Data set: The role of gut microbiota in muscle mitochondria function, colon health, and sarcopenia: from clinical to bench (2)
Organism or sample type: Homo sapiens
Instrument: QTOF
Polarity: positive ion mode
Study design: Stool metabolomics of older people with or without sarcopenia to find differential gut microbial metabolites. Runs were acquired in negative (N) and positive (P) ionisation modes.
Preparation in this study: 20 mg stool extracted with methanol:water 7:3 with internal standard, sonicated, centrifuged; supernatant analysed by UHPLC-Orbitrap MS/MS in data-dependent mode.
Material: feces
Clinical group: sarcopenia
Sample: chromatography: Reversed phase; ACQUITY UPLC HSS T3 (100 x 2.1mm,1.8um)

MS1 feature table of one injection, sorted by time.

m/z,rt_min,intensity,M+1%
556.964,12.15,1.2e3,24
512.930,12.16,4.3e2,-
260.957,12.16,1.5e3,-
315.006,12.16,1.2e3,-
102.969,12.16,7.6e2,-
576.934,12.16,5.3e2,-
812.931,12.16,4.8e2,-
345.053,12.16,4.1e2,-
493.948,12.16,4.1e2,-
71.953,12.16,3.4e2,-
200.023,12.16,3.3e2,-
317.958,12.16,3.2e2,-
500.949,12.16,2.7e2,-
654.944,12.17,1.5e3,-
159.970,12.17,1.4e3,-
432.926,12.17,1.3e3,-
418.946,12.17,9.4e2,-
590.914,12.17,8.2e2,-
187.064,12.17,7.2e2,-
434.922,12.17,5.3e2,-
292.910,12.17,4.7e2,-
532.926,12.17,3.5e2,-
592.910,12.17,3.5e2,-
158.997,12.18,1.4e3,-
276.933,12.18,1.1e3,-
175.028,12.18,7.3e2,-
315.964,12.18,6.1e2,-
514.929,12.18,3.9e2,-
85.942,12.18,3.3e2,-
200.996,12.18,2.5e2,-
100.957,12.19,4.3e2,-
261.101,12.19,3.3e2,-
199.001,12.20,5.8e2,-
374.938,12.20,5.5e2,-
70.992,12.20,2.6e2,-
356.940,12.22,7.5e2,-
358.936,12.23,3.1e2,-
381.297,12.25,5.1e2,-
456.941,12.25,3.3e2,-
502.972,12.25,3.2e2,-
344.984,12.28,7.1e2,-
104.993,12.31,1.1e3,-
186.119,12.33,3.5e2,-
130.159,12.36,3.3e2,-
80.948,12.39,5.8e2,-
74.932,12.40,8.2e2,-
115.957,12.40,6.8e2,-
107.070,12.43,5.9e2,-
205.143,12.43,3.8e2,-
163.133,12.44,1.3e3,-
87.044,12.44,9.1e2,-
100.076,12.45,4.4e2,-
89.060,12.45,4.9e2,-
86.061,12.45,2.7e2,-
262.981,12.47,4.0e2,-
259.939,12.50,3.0e2,-
104.993,12.51,7.3e2,-
338.967,12.51,5.3e2,-
74.932,12.52,3.3e2,-
175.028,12.57,3.4e2,-
107.967,12.58,5.1e2,-
82.998,12.58,3.9e2,-
98.962,12.60,3.4e2,-
86.061,12.62,4.4e2,-
71.953,12.63,3.1e2,-
193.973,12.63,2.6e2,-
130.159,12.65,3.3e2,-
74.061,12.76,2.6e2,-
142.938,12.77,4.5e2,-
218.974,12.79,4.5e2,-
87.938,12.88,6.9e2,-
194.963,12.88,4.4e2,-
130.966,12.89,3.3e2,-
87.925,12.96,2.9e2,-
116.437,12.99,4.5e2,-
81.938,12.99,3.6e2,-
108.451,12.99,2.9e2,-
90.936,13.01,3.8e2,-
158.937,13.01,3.0e2,-
193.973,13.01,2.7e2,-
130.159,13.01,2.7e2,-
78.023,13.03,4.3e2,-
144.982,13.04,9.7e2,-
70.943,13.08,3.0e2,-
160.949,13.08,2.5e2,-
142.954,13.14,3.8e2,-
113.952,13.19,2.7e2,-
99.924,13.19,3.7e2,-
126.999,13.25,4.6e2,-
61.527,13.25,3.5e2,-
234.890,13.29,3.8e2,-
262.981,13.31,3.1e2,-
86.061,13.33,3.9e2,-
55.935,13.33,2.8e2,-
145.966,13.34,3.3e2,-
158.937,13.38,6.4e2,-
100.076,13.41,4.9e2,-
130.966,13.44,4.2e2,-
98.962,13.47,1.1e3,-
116.927,13.49,3.8e2,-
118.910,13.49,3.7e2,-
193.973,13.51,3.3e2,-
99.924,13.53,3.0e2,-
101.008,13.54,3.4e2,-
170.982,13.57,3.3e2,-
80.948,13.58,3.5e2,-
71.930,13.58,2.4e2,-
131.974,13.64,3.8e2,-
183.953,13.64,2.5e2,-
85.943,13.67,2.8e2,-
137.987,13.67,2.6e2,-
116.927,13.68,3.6e2,-
247.085,13.68,2.3e2,-
100.974,13.69,3.4e2,-
81.938,13.72,2.9e2,-
118.910,13.73,2.8e2,-
170.982,13.76,2.7e2,-
116.928,13.79,3.7e2,-
61.527,13.80,4.2e2,-
118.910,13.81,3.0e2,-
159.032,13.82,3.6e2,-
100.974,13.86,3.4e2,-
71.930,13.88,2.2e2,-
137.987,13.89,3.0e2,-
